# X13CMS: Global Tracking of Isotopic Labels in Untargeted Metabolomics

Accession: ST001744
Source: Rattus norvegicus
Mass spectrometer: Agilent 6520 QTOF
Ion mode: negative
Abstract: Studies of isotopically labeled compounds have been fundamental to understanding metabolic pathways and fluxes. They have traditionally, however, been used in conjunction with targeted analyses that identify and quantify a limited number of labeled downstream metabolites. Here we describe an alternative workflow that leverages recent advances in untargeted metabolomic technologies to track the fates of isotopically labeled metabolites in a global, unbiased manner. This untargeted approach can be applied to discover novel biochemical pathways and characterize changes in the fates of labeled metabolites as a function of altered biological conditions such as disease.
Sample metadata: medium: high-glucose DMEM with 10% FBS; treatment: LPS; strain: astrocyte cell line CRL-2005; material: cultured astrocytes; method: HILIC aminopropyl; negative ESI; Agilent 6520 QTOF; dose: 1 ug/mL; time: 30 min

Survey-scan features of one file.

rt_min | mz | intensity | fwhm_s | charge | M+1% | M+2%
1.91 | 869.546 | 2.6e3 | 10 | - | - | -
1.92 | 325.181 | 1.1e4 | 15 | 1 | 25 | -
1.92 | 311.164 | 8.5e3 | 16 | - | - | -
1.92 | 742.528 | 7.5e3 | 15 | - | - | -
1.92 | 343.158 | 6.0e3 | 4 | - | - | -
1.92 | 670.365 | 4.9e3 | 8 | - | - | -
1.92 | 844.561 | 4.4e3 | 29 | - | - | -
1.92 | 457.249 | 4.1e3 | 7 | - | - | -
1.92 | 674.378 | 4.1e3 | 14 | - | - | -
1.92 | 265.145 | 3.7e3 | 8 | - | - | -
1.92 | 768.380 | 3.6e3 | 31 | - | - | -
1.92 | 866.529 | 3.4e3 | 10 | - | - | -
1.92 | 339.320 | 3.1e3 | 14 | - | - | -
1.94 | 529.279 | 1.2e4 | 8 | - | - | -
1.94 | 734.395 | 6.9e3 | 38 | 1 | 54 | -
1.94 | 344.981 | 5.4e3 | 19 | - | - | -
1.94 | 732.402 | 4.5e3 | 27 | - | - | -
1.94 | 842.539 | 4.1e3 | 21 | 1 | 65 | -
1.94 | 868.554 | 3.3e3 | 33 | - | - | -
1.95 | 333.109 | 1.0e4 | 8 | - | - | -
1.95 | 335.114 | 3.8e3 | 12 | - | - | -
1.95 | 75.963 | 3.5e3 | 45 | - | - | -
1.95 | 180.992 | 3.2e3 | 39 | - | - | -
1.95 | 230.986 | 3.0e3 | 34 | - | - | -
1.95 | 242.214 | 2.4e3 | 30 | - | - | -
1.97 | 244.984 | 5.8e3 | 34 | - | - | -
1.97 | 762.402 | 4.8e3 | 32 | - | - | -
1.97 | 294.980 | 4.1e3 | 29 | - | - | -
1.97 | 464.307 | 4.0e3 | 17 | - | - | -
1.97 | 288.068 | 3.8e3 | 11 | - | - | -
1.97 | 225.075 | 3.4e3 | 9 | - | - | -
1.97 | 671.267 | 3.0e3 | 17 | - | - | -
1.97 | 199.167 | 3.0e3 | 36 | - | - | -
1.97 | 707.394 | 2.8e3 | 27 | - | - | -
1.97 | 280.981 | 2.5e3 | 23 | - | - | -
1.99 | 74.993 | 5.2e3 | 14 | - | - | -
1.99 | 809.393 | 5.0e3 | 29 | 1 | 56 | -
1.99 | 279.227 | 4.8e3 | 30 | - | - | -
1.99 | 669.293 | 3.9e3 | 36 | - | - | -
1.99 | 732.277 | 3.6e3 | 29 | - | - | -
1.99 | 335.117 | 3.6e3 | 10 | - | - | -
1.99 | 242.173 | 3.5e3 | 20 | - | - | -
1.99 | 641.563 | 3.3e3 | 18 | - | - | -
1.99 | 237.130 | 2.4e3 | 9 | - | - | -
2.00 | 103.075 | 1.1e4 | 16 | - | - | -
2.00 | 215.031 | 6.3e3 | 7 | - | - | -
2.00 | 343.162 | 6.2e3 | 16 | - | - | -
2.00 | 261.133 | 4.2e3 | 19 | - | - | -
2.00 | 205.054 | 3.6e3 | 32 | - | - | -
2.00 | 90.026 | 3.5e3 | 49 | - | - | -
2.00 | 745.496 | 2.9e3 | 5 | - | - | -
2.00 | 228.201 | 2.7e3 | 20 | - | - | -
2.00 | 130.991 | 2.6e3 | 34 | - | - | -
2.00 | 353.135 | 2.5e3 | 8 | - | - | -
2.00 | 262.074 | 2.5e3 | 9 | - | - | -
2.02 | 194.986 | 8.5e3 | 38 | - | - | -
2.02 | 401.237 | 4.1e3 | 18 | - | - | -
2.02 | 276.096 | 3.1e3 | 6 | - | - | -
2.02 | 180.057 | 3.0e3 | 13 | - | - | -
2.03 | 514.319 | 1.3e4 | 26 | 1 | 32 | -
2.03 | 98.024 | 6.5e3 | 8 | - | - | -
2.03 | 289.116 | 5.9e3 | 36 | - | - | -
2.03 | 285.174 | 4.5e3 | 9 | - | - | -
2.03 | 401.234 | 4.2e3 | 14 | - | - | -
2.03 | 334.138 | 3.4e3 | 37 | - | - | -
2.03 | 253.069 | 2.9e3 | 7 | - | - | -
2.03 | 394.276 | 2.8e3 | 27 | - | - | -
2.05 | 338.240 | 7.9e3 | 22 | - | - | -
2.05 | 562.951 | 7.6e3 | 16 | - | - | -
2.05 | 136.936 | 4.0e3 | 30 | - | - | -
2.05 | 116.070 | 3.7e3 | 35 | - | - | -
2.05 | 183.015 | 3.6e3 | 19 | - | - | -
2.05 | 267.229 | 3.1e3 | 32 | - | - | -
2.05 | 263.101 | 3.0e3 | 7 | - | - | -
2.06 | 487.300 | 1.0e4 | 25 | 1 | 36 | -
2.06 | 196.993 | 4.9e3 | 34 | - | - | -
2.06 | 374.216 | 4.7e3 | 21 | - | - | -
2.06 | 120.020 | 3.6e3 | 36 | - | - | -
2.06 | 283.116 | 2.9e3 | 8 | - | - | -
2.06 | 136.989 | 2.8e3 | 38 | - | - | -
2.06 | 112.040 | 2.7e3 | 22 | - | - | -
2.08 | 275.105 | 7.5e3 | 34 | - | - | -
2.08 | 194.055 | 4.5e3 | 12 | - | - | -
2.09 | 527.301 | 5.8e3 | 23 | - | - | -
2.09 | 277.118 | 5.3e3 | 24 | - | - | -
2.09 | 232.923 | 5.1e3 | 31 | - | - | -
2.09 | 220.063 | 4.4e3 | 33 | - | - | -
2.09 | 225.078 | 3.7e3 | 4 | - | - | -
2.09 | 74.026 | 3.6e3 | 46 | - | - | -
2.09 | 195.041 | 3.6e3 | 30 | - | - | -
2.09 | 180.055 | 2.6e3 | 11 | - | - | -
2.11 | 352.218 | 5.4e3 | 32 | - | - | -
2.11 | 462.292 | 4.2e3 | 16 | - | - | -
2.11 | 314.128 | 3.0e3 | 24 | - | - | -
2.12 | 437.271 | 4.2e3 | 23 | - | - | -
2.12 | 156.945 | 2.5e3 | 26 | - | - | -
2.12 | 396.255 | 2.4e3 | 19 | - | - | -
2.14 | 436.277 | 6.1e3 | 24 | - | - | -
2.14 | 365.236 | 4.3e3 | 31 | - | - | -
2.14 | 351.096 | 3.9e3 | 31 | - | - | -
2.14 | 192.069 | 3.6e3 | 66 | - | - | -
2.14 | 155.946 | 3.1e3 | 30 | - | - | -
2.14 | 253.072 | 3.0e3 | 8 | - | - | -
2.14 | 174.057 | 3.0e3 | 28 | - | - | -
2.16 | 451.148 | 1.1e4 | 22 | 1 | 34 | -
2.16 | 193.102 | 9.1e3 | 17 | - | - | -
2.16 | 862.436 | 8.3e3 | 13 | 1 | 67 | -
2.16 | 502.144 | 5.5e3 | 19 | 1 | 36 | -
2.16 | 502.284 | 5.4e3 | 23 | 1 | 36 | -
2.16 | 291.100 | 5.1e3 | 32 | - | - | -
2.16 | 147.031 | 4.4e3 | 19 | - | - | -
2.16 | 483.293 | 4.1e3 | 23 | - | - | -
2.16 | 276.094 | 3.6e3 | 27 | - | - | -
2.16 | 131.037 | 3.2e3 | 31 | - | - | -
2.16 | 670.362 | 3.1e3 | 22 | - | - | -
2.17 | 439.269 | 5.4e3 | 26 | - | - | -
2.17 | 265.123 | 3.8e3 | 23 | - | - | -
2.17 | 299.117 | 3.4e3 | 14 | - | - | -
2.17 | 653.299 | 3.2e3 | 26 | 1 | 53 | -
2.17 | 334.142 | 3.2e3 | 7 | - | - | -
2.19 | 234.077 | 6.9e3 | 36 | - | - | -
2.19 | 512.955 | 4.4e3 | 19 | - | - | -
2.19 | 114.054 | 3.7e3 | 21 | - | - | -
2.19 | 181.060 | 3.3e3 | 16 | - | - | -
2.19 | 466.299 | 3.0e3 | 18 | - | - | -
2.19 | 353.138 | 2.8e3 | 7 | - | - | -
2.19 | 263.106 | 2.8e3 | 8 | - | - | -
2.19 | 335.122 | 2.5e3 | 17 | - | - | -
2.19 | 810.393 | 2.4e3 | 28 | - | - | -
2.20 | 465.300 | 5.8e3 | 23 | - | - | -
2.20 | 181.057 | 3.3e3 | 11 | - | - | -
2.20 | 286.045 | 2.8e3 | 12 | - | - | -
2.20 | 722.492 | 2.7e3 | 11 | - | - | -
2.22 | 335.221 | 5.0e3 | 25 | - | - | -
2.22 | 150.016 | 4.4e3 | 10 | - | - | -
2.22 | 78.035 | 3.8e3 | 17 | - | - | -
2.22 | 235.113 | 3.4e3 | 11 | - | - | -
2.22 | 250.073 | 3.4e3 | 17 | - | - | -
2.23 | 249.036 | 4.2e3 | 28 | - | - | -
2.23 | 778.398 | 3.2e3 | 26 | - | - | -
2.25 | 540.301 | 5.0e3 | 10 | - | - | -
2.25 | 103.048 | 3.0e3 | 14 | - | - | -
2.27 | 321.207 | 1.3e4 | 23 | 1 | 21 | -
2.27 | 395.253 | 8.7e3 | 24 | - | - | -
2.27 | 417.070 | 3.5e3 | 32 | - | - | -
2.27 | 200.057 | 2.5e3 | 22 | - | - | -
2.28 | 225.072 | 3.6e3 | 5 | - | - | -
2.28 | 116.957 | 2.7e3 | 12 | - | - | -
2.31 | 343.154 | 6.1e3 | 6 | - | - | -
2.31 | 425.252 | 5.1e3 | 27 | 1 | 31 | -
2.33 | 452.276 | 7.5e3 | 21 | 1 | 36 | -
2.33 | 204.122 | 5.8e3 | 22 | - | - | -
2.33 | 217.032 | 4.5e3 | 22 | - | - | -
2.33 | 374.134 | 3.4e3 | 26 | - | - | -
2.33 | 263.102 | 2.4e3 | 7 | - | - | -
2.34 | 246.075 | 5.8e3 | 9 | - | - | -
2.34 | 261.055 | 3.6e3 | 36 | - | - | -
2.34 | 469.279 | 3.5e3 | 27 | - | - | -
2.34 | 747.508 | 2.8e3 | 13 | - | - | -
2.34 | 235.177 | 2.5e3 | 20 | - | - | -
2.36 | 277.115 | 4.1e3 | 33 | - | - | -
2.36 | 221.055 | 3.8e3 | 52 | - | - | -
2.36 | 263.052 | 3.2e3 | 14 | - | - | -
2.38 | 337.202 | 9.6e3 | 25 | - | - | -
2.38 | 356.046 | 4.6e3 | 14 | - | - | -
2.38 | 219.029 | 4.1e3 | 19 | - | - | -
2.38 | 194.055 | 4.1e3 | 73 | - | - | -
2.38 | 208.933 | 3.1e3 | 29 | - | - | -
2.38 | 242.174 | 2.8e3 | 22 | - | - | -
2.38 | 163.060 | 2.6e3 | 10 | - | - | -
2.39 | 381.230 | 8.8e3 | 26 | 1 | 29 | -
2.39 | 211.131 | 6.8e3 | 9 | - | - | -
2.39 | 283.086 | 2.7e3 | 15 | - | - | -
2.41 | 299.110 | 2.8e3 | 8 | - | - | -
2.41 | 283.089 | 2.7e3 | 22 | - | - | -
2.41 | 239.061 | 2.6e3 | 7 | - | - | -
2.41 | 333.112 | 2.6e3 | 8 | - | - | -
2.42 | 433.138 | 9.3e3 | 17 | 1 | 30 | -
2.42 | 373.113 | 3.0e3 | 5 | - | - | -
2.42 | 231.080 | 2.4e3 | 8 | - | - | -
2.44 | 343.139 | 1.2e4 | 7 | - | - | -
2.44 | 301.234 | 4.8e3 | 13 | - | - | -
2.44 | 804.562 | 4.3e3 | 13 | 1 | 56 | 39
2.44 | 776.537 | 3.9e3 | 20 | - | - | -
2.44 | 802.551 | 3.3e3 | 10 | 1 | 59 | -
2.44 | 288.075 | 2.9e3 | 10 | - | - | -
2.44 | 830.576 | 2.7e3 | 12 | - | - | -
2.45 | 566.340 | 1.2e4 | 8 | 1 | 34 | -
2.45 | 681.288 | 1.1e4 | 9 | 1 | 39 | -
2.45 | 588.323 | 4.6e3 | 6 | 1 | 46 | 80
2.45 | 122.974 | 3.0e3 | 12 | - | - | -
2.45 | 329.263 | 2.4e3 | 17 | - | - | -
2.47 | 287.087 | 6.8e3 | 10 | - | - | -
2.47 | 409.222 | 2.9e3 | 10 | - | - | -
2.47 | 538.307 | 2.5e3 | 13 | - | - | -
2.48 | 418.970 | 5.3e3 | 20 | - | - | -
2.48 | 411.235 | 3.1e3 | 32 | - | - | -
2.48 | 373.118 | 2.8e3 | 10 | - | - | -
2.48 | 332.060 | 2.6e3 | 24 | - | - | -
2.48 | 524.958 | 2.5e3 | 15 | - | - | -
2.50 | 580.352 | 7.3e3 | 24 | 1 | 35 | -
2.52 | 277.058 | 6.4e3 | 32 | - | - | -
2.52 | 583.356 | 2.9e3 | 26 | - | - | -
2.53 | 194.936 | 3.5e3 | 70 | - | - | -
2.53 | 127.000 | 2.7e3 | 20 | - | - | -
2.55 | 357.133 | 5.3e3 | 12 | - | - | -
2.55 | 552.319 | 4.0e3 | 16 | - | - | -
2.55 | 819.566 | 3.0e3 | 9 | - | - | -
2.56 | 156.001 | 9.5e3 | 172 | - | - | -
2.58 | 367.216 | 5.4e3 | 34 | - | - | -
2.58 | 225.081 | 4.5e3 | 31 | - | - | -
2.60 | 301.101 | 7.7e3 | 20 | - | - | -
2.60 | 323.187 | 5.7e3 | 28 | - | - | -
2.60 | 274.059 | 3.8e3 | 44 | - | - | -
2.60 | 475.226 | 3.3e3 | 30 | - | - | -
2.61 | 241.080 | 1.3e4 | 26 | - | - | -
2.61 | 582.358 | 6.6e3 | 49 | - | - | -
2.61 | 394.973 | 5.7e3 | 25 | - | - | -
2.63 | 412.963 | 5.4e3 | 17 | - | - | -
2.63 | 181.055 | 2.8e3 | 6 | - | - | -
2.63 | 289.110 | 2.6e3 | 7 | - | - | -
2.64 | 304.078 | 4.5e3 | 27 | - | - | -
2.64 | 368.975 | 2.8e3 | 16 | - | - | -
2.64 | 485.273 | 2.6e3 | 35 | 1 | 37 | -
2.66 | 397.222 | 6.3e3 | 26 | 1 | 28 | -
2.66 | 176.983 | 4.0e3 | 126 | - | - | -
2.66 | 133.051 | 2.4e3 | 20 | - | - | -
2.67 | 136.989 | 3.6e3 | 52 | - | - | -
2.67 | 431.210 | 3.1e3 | 13 | - | - | -
2.69 | 441.248 | 4.1e3 | 26 | - | - | -
2.72 | 417.207 | 9.4e3 | 30 | - | - | -
2.72 | 156.999 | 6.3e3 | 71 | - | - | -
2.72 | 541.269 | 5.0e3 | 22 | - | - | -
2.72 | 418.205 | 3.1e3 | 9 | - | - | -
2.73 | 134.972 | 6.3e3 | 72 | - | - | -
2.73 | 310.173 | 3.5e3 | 20 | - | - | -
2.73 | 379.244 | 2.6e3 | 18 | - | - | -
2.73 | 239.072 | 2.6e3 | 23 | - | - | -
2.75 | 354.201 | 3.0e3 | 22 | - | - | -
2.78 | 289.113 | 2.7e3 | 14 | - | - | -
2.80 | 551.266 | 2.7e3 | 23 | - | - | -
2.81 | 341.196 | 1.1e4 | 23 | - | - | -
2.83 | 790.543 | 4.8e3 | 45 | 1 | 66 | -
2.83 | 343.163 | 3.0e3 | 22 | - | - | -
2.83 | 445.193 | 2.6e3 | 27 | - | - | -
2.85 | 816.563 | 4.2e3 | 38 | 1 | 55 | -
2.85 | 844.589 | 3.5e3 | 45 | 1 | 59 | -
2.85 | 255.023 | 2.6e3 | 8 | - | - | -
2.86 | 818.569 | 6.5e3 | 45 | 1 | 58 | -
2.86 | 116.960 | 3.7e3 | 127 | - | - | -
2.86 | 403.192 | 2.6e3 | 30 | - | - | -
2.89 | 295.157 | 3.2e3 | 11 | - | - | -
2.89 | 253.073 | 2.8e3 | 26 | - | - | -
2.91 | 362.967 | 2.6e3 | 14 | - | - | -
2.92 | 344.980 | 3.6e3 | 40 | - | - | -
2.94 | 250.142 | 2.9e3 | 12 | - | - | -
2.97 | 211.062 | 7.5e3 | 157 | - | - | -
2.97 | 82.030 | 5.6e3 | 13 | - | - | -
2.98 | 537.247 | 3.8e3 | 22 | 1 | 48 | -
3.00 | 103.015 | 6.9e3 | 27 | - | - | -
3.00 | 60.993 | 6.4e3 | 54 | - | - | -
3.02 | 465.284 | 5.2e3 | 27 | 1 | 39 | -
3.02 | 479.225 | 3.0e3 | 13 | - | - | -
3.02 | 255.027 | 2.7e3 | 85 | - | - | -
3.02 | 409.174 | 2.7e3 | 17 | - | - | -
3.02 | 493.229 | 2.6e3 | 13 | 1 | 44 | -
3.03 | 195.062 | 2.4e3 | 4 | - | - | -
3.06 | 539.251 | 6.1e3 | 26 | - | - | -
3.06 | 553.261 | 4.5e3 | 15 | - | - | -
3.06 | 353.194 | 2.6e3 | 5 | - | - | -
3.08 | 303.196 | 2.9e3 | 29 | - | - | -
3.10 | 404.148 | 5.5e3 | 38 | 1 | 34 | -
3.11 | 195.067 | 3.1e3 | 5 | - | - | -
3.16 | 243.026 | 4.4e3 | 44 | - | - | -
3.19 | 251.125 | 5.3e3 | 20 | - | - | -
3.20 | 290.065 | 2.5e3 | 35 | - | - | -
3.22 | 525.242 | 5.6e3 | 24 | - | - | -
3.22 | 523.233 | 3.0e3 | 18 | - | - | -
3.24 | 230.985 | 2.8e3 | 30 | - | - | -
3.25 | 287.091 | 4.8e3 | 27 | - | - | -
3.25 | 294.981 | 3.1e3 | 33 | - | - | -
3.25 | 395.149 | 2.7e3 | 22 | - | - | -
3.25 | 257.238 | 2.5e3 | 12 | - | - | -
3.27 | 86.007 | 8.1e3 | 11 | - | - | -
3.27 | 557.249 | 2.6e3 | 8 | - | - | -
3.28 | 467.298 | 2.7e3 | 32 | - | - | -
3.33 | 74.024 | 4.8e3 | 67 | - | - | -
3.33 | 152.060 | 4.7e3 | 42 | - | - | -
3.35 | 100.985 | 5.7e3 | 110 | - | - | -
3.35 | 351.101 | 2.8e3 | 16 | - | - | -
3.36 | 94.049 | 2.6e3 | 33 | - | - | -
3.38 | 138.038 | 8.4e3 | 47 | - | - | -
3.38 | 307.165 | 3.4e3 | 6 | - | - | -
3.38 | 122.967 | 2.7e3 | 86 | - | - | -
3.41 | 273.089 | 8.0e3 | 51 | - | - | -
3.41 | 337.184 | 3.4e3 | 25 | - | - | -
3.44 | 154.065 | 5.5e3 | 66 | - | - | -
3.44 | 244.984 | 5.0e3 | 30 | - | - | -
3.44 | 307.160 | 3.2e3 | 29 | - | - | -
3.45 | 145.029 | 2.9e3 | 9 | - | - | -
3.47 | 275.164 | 5.2e3 | 24 | 1 | 24 | -
3.47 | 98.950 | 4.1e3 | 11 | - | - | -
3.47 | 194.061 | 2.9e3 | 8 | - | - | -
3.47 | 145.032 | 2.8e3 | 43 | - | - | -
3.50 | 56.996 | 5.4e3 | 98 | - | - | -
3.50 | 174.043 | 2.8e3 | 41 | - | - | -
3.50 | 511.227 | 2.6e3 | 21 | - | - | -
3.52 | 255.030 | 2.6e3 | 8 | - | - | -
3.55 | 200.163 | 2.6e3 | 82 | - | - | -
3.56 | 120.029 | 4.8e3 | 50 | - | - | -
3.56 | 99.006 | 3.8e3 | 129 | - | - | -
3.56 | 267.071 | 3.0e3 | 12 | - | - | -
3.56 | 305.097 | 2.7e3 | 55 | - | - | -
3.58 | 118.042 | 1.0e4 | 55 | - | - | -
3.58 | 323.167 | 4.1e3 | 20 | - | - | -
3.58 | 136.053 | 2.5e3 | 44 | - | - | -
3.60 | 195.081 | 1.0e4 | 49 | - | - | -
3.60 | 276.067 | 7.2e3 | 46 | - | - | -
3.60 | 104.026 | 6.8e3 | 10 | - | - | -
3.60 | 251.043 | 4.9e3 | 53 | - | - | -
3.60 | 251.092 | 3.0e3 | 9 | - | - | -
3.61 | 202.071 | 2.8e3 | 35 | - | - | -
3.63 | 135.064 | 9.5e3 | 54 | - | - | -
3.63 | 123.048 | 6.1e3 | 110 | - | - | -
3.63 | 375.129 | 3.9e3 | 74 | - | - | -
3.63 | 582.354 | 3.1e3 | 38 | - | - | -
3.64 | 282.107 | 4.1e3 | 99 | - | - | -
3.64 | 287.096 | 2.8e3 | 65 | - | - | -
3.66 | 255.086 | 3.9e3 | 65 | - | - | -
3.67 | 234.080 | 3.1e3 | 80 | - | - | -
3.67 | 251.099 | 2.7e3 | 7 | - | - | -
3.69 | 194.062 | 3.8e3 | 38 | - | - | -
3.72 | 324.084 | 3.5e3 | 45 | - | - | -
3.75 | 130.991 | 2.9e3 | 20 | - | - | -
3.75 | 275.103 | 2.7e3 | 16 | - | - | -
3.75 | 598.272 | 2.5e3 | 47 | - | - | -
3.75 | 221.061 | 2.5e3 | 28 | - | - | -
3.77 | 194.987 | 9.6e3 | 27 | - | - | -
3.80 | 231.032 | 2.7e3 | 12 | - | - | -
3.81 | 288.103 | 4.9e3 | 50 | - | - | -
3.81 | 90.019 | 2.8e3 | 23 | - | - | -
3.81 | 187.057 | 2.5e3 | 5 | - | - | -
3.83 | 183.070 | 3.0e3 | 7 | - | - | -
3.85 | 209.067 | 1.1e4 | 48 | - | - | -
3.85 | 351.101 | 3.5e3 | 30 | - | - | -
3.85 | 158.117 | 2.8e3 | 94 | - | - | -
3.86 | 247.051 | 6.4e3 | 69 | - | - | -
3.86 | 289.113 | 2.7e3 | 46 | - | - | -
3.89 | 309.162 | 5.5e3 | 34 | - | - | -
3.89 | 137.033 | 2.4e3 | 29 | - | - | -
3.91 | 309.276 | 8.5e3 | 31 | 1 | 26 | -
3.92 | 289.109 | 2.7e3 | 8 | - | - | -
3.94 | 279.157 | 3.6e3 | 24 | - | - | -
3.94 | 331.259 | 2.7e3 | 26 | - | - | -
3.96 | 187.059 | 2.6e3 | 13 | - | - | -
3.97 | 353.187 | 2.7e3 | 13 | - | - | -
3.99 | 307.260 | 8.1e3 | 31 | - | - | -
3.99 | 234.076 | 2.7e3 | 9 | - | - | -
4.02 | 157.008 | 5.4e3 | 33 | - | - | -
4.02 | 227.077 | 2.6e3 | 8 | - | - | -
4.02 | 94.027 | 2.5e3 | 7 | - | - | -
4.02 | 304.086 | 2.5e3 | 36 | - | - | -
4.03 | 203.049 | 3.4e3 | 41 | - | - | -
4.03 | 325.071 | 2.9e3 | 73 | - | - | -
4.05 | 201.028 | 1.2e4 | 8 | - | - | -
4.05 | 297.273 | 3.5e3 | 22 | - | - | -
4.05 | 267.140 | 2.8e3 | 10 | - | - | -
4.06 | 232.992 | 3.4e3 | 16 | - | - | -
4.08 | 281.034 | 6.6e3 | 38 | - | - | -
4.08 | 245.079 | 3.7e3 | 36 | - | - | -
4.10 | 298.072 | 3.1e3 | 17 | - | - | -
4.10 | 217.024 | 2.9e3 | 11 | - | - | -
4.11 | 509.344 | 5.8e3 | 32 | - | - | -
4.11 | 483.356 | 4.9e3 | 22 | - | - | -
4.11 | 254.093 | 4.7e3 | 49 | - | - | -
4.11 | 477.336 | 4.6e3 | 22 | - | - | -
4.11 | 260.112 | 2.5e3 | 46 | - | - | -
4.13 | 163.059 | 8.2e3 | 66 | - | - | -
4.13 | 329.247 | 6.8e3 | 32 | - | - | -
4.13 | 251.099 | 3.8e3 | 25 | - | - | -
4.13 | 267.144 | 2.5e3 | 8 | - | - | -
4.14 | 230.995 | 8.9e3 | 16 | - | - | -
4.14 | 266.147 | 5.1e3 | 30 | - | - | -
4.16 | 463.322 | 3.4e3 | 43 | - | - | -
4.16 | 295.138 | 3.2e3 | 29 | - | - | -
4.19 | 567.529 | 1.1e4 | 21 | 1 | 39 | -
4.19 | 303.085 | 1.1e4 | 49 | - | - | -
4.19 | 527.326 | 4.8e3 | 26 | - | - | -
4.19 | 304.084 | 2.4e3 | 17 | - | - | -
4.21 | 248.981 | 7.1e3 | 14 | - | - | -
4.21 | 328.229 | 5.6e3 | 38 | - | - | -
4.21 | 509.214 | 3.4e3 | 27 | - | - | -
4.22 | 306.055 | 1.2e4 | 35 | - | - | -
4.22 | 295.260 | 5.5e3 | 31 | - | - | -
4.24 | 305.244 | 7.4e3 | 32 | 1 | 29 | -
4.24 | 495.329 | 5.2e3 | 32 | - | - | -
4.25 | 449.341 | 4.9e3 | 30 | - | - | -
4.25 | 447.326 | 2.4e3 | 26 | - | - | -
4.27 | 275.102 | 3.1e3 | 43 | - | - | -
4.27 | 194.986 | 3.0e3 | 30 | - | - | -
